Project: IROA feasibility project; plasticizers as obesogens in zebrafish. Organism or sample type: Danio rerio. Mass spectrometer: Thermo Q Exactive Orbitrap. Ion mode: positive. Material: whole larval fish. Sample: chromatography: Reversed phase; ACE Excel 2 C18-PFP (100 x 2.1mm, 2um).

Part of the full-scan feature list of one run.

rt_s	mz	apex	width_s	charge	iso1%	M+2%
38	216.922	4.3e4	2	-	-	-
39	446.886	2.9e5	1	-	-	-
39	343.024	2.5e5	1	1	9	7
39	294.938	2.4e5	2	-	-	-
39	304.895	2.2e5	2	-	-	-
39	193.034	2.1e5	1	-	-	-
39	171.053	2.0e5	2	-	-	-
39	362.925	1.8e5	1	-	-	-
39	358.999	1.6e5	2	-	-	-
39	598.838	1.2e5	1	-	-	-
39	514.876	1.1e5	2	-	-	-
39	430.913	1.0e5	1	-	-	-
39	134.966	9.2e4	2	-	-	-
39	372.883	8.5e4	2	-	-	-
39	291.012	8.3e4	2	-	-	-
39	156.948	8.1e4	2	-	-	-
39	582.861	7.6e4	1	-	-	-
39	329.009	6.8e4	1	-	-	-
39	232.896	6.1e4	2	-	-	-
39	209.009	5.7e4	2	-	-	-
39	734.813	5.6e4	1	-	-	-
39	456.842	5.4e4	2	-	-	-
39	261.021	5.1e4	1	-	-	-
39	546.988	4.5e4	1	-	-	-
39	650.848	4.3e4	1	-	-	-
39	223.024	2.2e5	2	-	-	-
39	530.846	1.9e5	1	-	-	-
39	546.824	1.7e5	1	-	-	-
39	320.868	1.3e5	2	-	-	-
39	98.000	1.3e5	2	-	-	-
39	236.908	1.2e5	2	-	-	-
39	172.922	1.1e5	2	-	-	-
39	614.809	1.1e5	1	-	-	-
39	562.794	1.0e5	1	-	-	-
39	480.832	1.0e5	1	-	-	-
39	682.799	9.4e4	1	-	-	-
39	190.059	7.6e4	2	-	-	-
39	630.782	7.0e4	1	-	-	-
39	666.823	6.9e4	1	-	-	-
39	96.922	6.9e4	2	-	-	-
39	750.779	6.0e4	1	-	-	-
39	98.996	5.9e4	2	-	-	-
39	374.972	5.3e4	1	-	-	-
39	105.042	5.1e4	2	-	-	-
39	494.972	5.1e4	1	-	-	-
39	228.909	4.9e4	1	-	-	-
39	562.959	4.7e4	1	-	-	-
39	698.771	4.7e4	1	-	-	-
39	548.819	4.4e4	1	-	-	-
39	818.771	4.4e4	1	-	-	-
39	426.985	4.4e4	1	-	-	-
39	79.990	2.9e5	2	-	-	-
39	494.810	2.2e5	1	-	-	-
39	426.821	1.9e5	1	-	-	-
39	292.845	1.4e5	1	-	-	-
39	358.835	1.1e5	1	-	-	-
39	344.857	1.0e5	1	-	-	-
39	496.804	6.9e4	1	-	-	-
39	188.896	6.6e4	1	-	-	-
39	336.842	6.2e4	2	-	-	-
39	428.819	5.8e4	1	-	-	-
39	126.920	5.5e4	1	-	-	-
39	264.844	5.3e4	2	-	-	-
39	248.870	5.2e4	2	-	-	-
39	388.854	5.2e4	2	-	-	-
39	284.001	2.3e5	1	-	-	-
39	351.988	2.2e5	1	-	-	-
39	367.962	1.8e5	1	-	-	-
39	112.895	1.7e5	2	-	-	-
39	150.940	1.1e5	2	-	-	-
39	336.014	9.8e4	1	-	-	-
39	510.784	7.5e4	1	-	-	-
39	114.893	7.0e4	2	-	-	-
39	252.881	6.2e4	2	-	-	-
39	435.952	6.1e4	1	-	-	-
39	383.937	5.7e4	1	-	-	-
39	419.975	5.4e4	1	-	-	-
39	503.939	5.3e4	1	-	-	-
39	146.165	5.0e4	4	-	-	-
39	215.080	4.9e4	1	-	-	-
39	84.911	4.7e4	2	-	-	-
39	442.795	4.6e4	1	-	-	-
39	166.914	4.6e4	2	-	-	-
40	299.975	1.7e5	1	-	-	-
40	268.027	1.4e5	1	-	-	-
40	180.894	8.4e4	1	-	-	-
40	196.868	5.9e4	1	-	-	-
40	315.948	5.1e4	1	-	-	-
40	135.977	2.7e5	1	-	-	-
40	120.003	2.1e5	1	-	-	-
40	240.029	1.2e5	1	-	-	-
40	287.924	9.5e4	1	-	-	-
40	185.990	8.2e4	1	-	-	-
40	271.951	8.1e4	1	-	-	-
40	165.987	3.0e5	1	-	-	-
40	150.014	2.6e5	1	-	-	-
40	151.951	2.6e5	1	-	-	-
40	181.961	2.1e5	1	-	-	-
40	251.030	1.9e5	1	-	-	-
40	180.903	1.8e5	1	-	-	-
40	201.964	1.3e5	1	-	-	-
40	219.082	1.1e5	1	-	-	-
40	199.083	1.0e5	1	-	-	-
40	164.929	9.0e4	2	-	-	-
40	142.939	8.6e4	1	-	-	-
40	277.077	6.2e4	1	-	-	-
40	212.851	5.6e4	1	-	-	-
40	153.949	5.5e4	1	-	-	-
40	293.051	4.8e4	1	-	-	-
40	142.948	3.6e5	2	-	-	-
40	235.057	3.4e5	1	-	-	-
40	179.982	2.7e5	2	-	-	-
40	224.057	1.1e5	1	-	-	-
40	219.026	9.1e4	1	-	-	-
40	290.905	7.9e4	2	-	-	-
40	169.080	6.0e4	4	-	-	-
40	144.006	5.7e4	1	-	-	-
40	159.992	5.6e4	1	-	-	-
41	142.549	3.9e5	2	-	-	-
41	154.058	2.3e5	2	2	12	-
41	323.074	2.3e5	2	1	14	-
41	208.083	2.2e5	2	-	-	-
41	283.018	1.5e5	2	-	-	-
41	70.065	1.4e5	1	-	-	-
41	298.992	1.1e5	2	-	-	-
41	129.014	9.4e4	2	-	-	-
41	271.059	8.9e4	2	-	-	-
41	133.544	6.8e4	1	-	-	-
41	190.003	6.2e4	2	-	-	-
41	136.940	5.8e4	1	-	-	-
41	352.908	5.6e4	1	-	-	-
41	428.848	4.9e4	1	-	-	-
41	287.032	4.9e4	1	-	-	-
41	143.118	4.7e4	1	-	-	-
41	120.009	4.4e4	1	-	-	-
41	151.555	3.9e5	2	2	12	-
41	163.063	1.5e5	2	-	-	-
41	82.052	1.5e5	2	-	-	-
41	129.576	1.2e5	1	-	-	-
41	171.017	1.2e5	2	-	-	-
41	145.487	9.0e4	2	-	-	-
41	211.940	8.6e4	2	-	-	-
41	206.082	7.4e4	1	-	-	-
41	412.874	5.8e4	2	-	-	-
41	334.897	5.3e4	2	-	-	-
41	283.045	5.3e4	1	-	-	-
41	85.059	4.6e4	2	-	-	-
41	132.071	3.3e5	2	-	-	-
41	171.025	2.0e5	1	-	-	-
41	182.533	1.5e5	2	-	-	-
41	262.139	1.5e5	2	-	-	-
41	172.952	1.4e5	2	-	-	-
41	86.065	1.2e5	2	-	-	-
41	218.984	1.1e5	3	-	-	-
41	197.988	1.1e5	2	-	-	-
41	107.047	9.9e4	2	-	-	-
41	151.087	9.4e4	2	-	-	-
41	279.047	9.2e4	1	-	-	-
41	366.079	9.1e4	2	-	-	-
41	323.032	9.0e4	2	-	-	-
41	113.053	8.8e4	2	-	-	-
41	158.092	8.4e4	2	-	-	-
41	210.932	7.7e4	3	-	-	-
41	147.476	7.5e4	1	-	-	-
41	131.064	7.5e4	3	-	-	-
41	186.101	7.3e4	2	-	-	-
41	112.087	7.0e4	2	-	-	-
41	239.935	6.5e4	2	-	-	-
41	182.936	6.4e4	3	-	-	-
41	185.960	6.2e4	2	-	-	-
41	213.978	6.1e4	2	-	-	-
41	257.124	6.1e4	2	-	-	-
41	136.482	5.9e4	2	-	-	-
41	116.498	5.1e4	2	-	-	-
41	175.471	4.6e4	2	2	35	-
41	150.536	4.5e4	1	-	-	-
41	163.977	3.3e5	1	-	-	-
41	154.941	3.3e5	3	-	-	-
41	121.012	3.2e5	3	-	-	-
41	136.931	2.9e5	3	-	-	-
41	87.055	2.0e5	2	-	-	-
41	236.927	1.6e5	2	-	-	-
41	128.006	1.5e5	2	-	-	-
41	223.963	1.4e5	3	-	-	-
41	187.118	1.0e5	1	-	-	-
41	269.976	1.0e5	2	-	-	-
41	234.956	9.5e4	2	-	-	-
41	130.097	9.0e4	2	-	-	-
41	132.520	7.9e4	3	-	-	-
41	107.493	6.9e4	2	-	-	-
41	421.009	6.5e4	1	-	-	-
41	336.068	6.5e4	2	-	-	-
41	180.029	5.1e4	1	-	-	-
41	181.070	5.1e4	2	-	-	-
41	111.012	4.9e4	2	-	-	-
41	184.544	4.8e4	1	-	-	-
41	231.065	3.8e5	1	-	-	-
41	275.933	2.5e5	2	-	-	-
41	252.917	2.4e5	2	-	-	-
41	201.054	2.4e5	1	-	-	-
